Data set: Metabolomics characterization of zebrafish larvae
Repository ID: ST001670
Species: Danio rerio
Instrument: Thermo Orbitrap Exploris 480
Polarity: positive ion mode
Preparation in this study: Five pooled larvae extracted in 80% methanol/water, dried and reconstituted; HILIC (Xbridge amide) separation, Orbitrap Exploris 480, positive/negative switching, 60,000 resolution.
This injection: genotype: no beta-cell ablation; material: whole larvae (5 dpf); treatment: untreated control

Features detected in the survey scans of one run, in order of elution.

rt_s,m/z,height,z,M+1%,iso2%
747,140.002,6.3e5,-,-,-
749,104.992,2.4e5,-,-,-
752,199.039,1.8e5,-,-,-
758,200.023,3.0e5,1,8,-
758,186.995,1.9e5,-,-,-
759,195.977,1.0e5,-,-,-
759,180.979,8.5e4,-,-,-
760,140.002,6.9e5,-,-,-
760,268.999,2.0e5,1,8,-
760,284.972,1.8e5,-,-,-
760,179.035,9.8e4,-,-,-
760,300.946,8.7e4,-,-,-
760,218.943,7.3e4,-,-,-
761,158.012,4.3e5,-,-,-
763,114.066,4.4e5,-,-,-
764,199.999,7.9e4,-,-,-
767,201.072,1.0e5,-,-,-
769,182.066,1.1e5,-,-,-
770,135.102,1.3e5,-,-,-
772,184.045,6.5e5,1,11,-
772,114.091,1.2e5,-,-,-
772,267.048,7.4e4,1,26,-
772,202.056,1.9e5,-,-,-
772,268.104,1.5e5,-,-,-
772,184.063,1.0e5,-,-,-
773,84.044,8.1e4,-,-,-
774,203.086,3.0e5,-,-,-
774,143.035,8.7e4,-,-,-
775,167.048,5.2e5,-,-,-
775,114.066,4.6e5,-,-,-
775,225.072,1.4e5,1,15,-
775,202.969,1.2e5,-,-,-
775,160.045,1.9e5,-,-,-
776,142.035,7.4e5,1,3,14
776,166.052,3.9e5,1,11,-
776,124.024,3.4e5,1,5,-
776,252.109,1.5e5,1,11,-
776,199.001,1.2e5,-,-,-
776,186.043,1.0e5,-,-,-
776,206.027,7.4e4,-,-,-
777,185.059,1.3e5,-,-,-
777,247.004,8.0e4,-,-,-
778,123.055,1.5e5,-,-,-
778,112.051,9.5e4,-,-,-
778,195.123,1.3e5,-,-,-
779,170.081,2.7e5,1,9,-
779,152.057,2.4e5,-,-,-
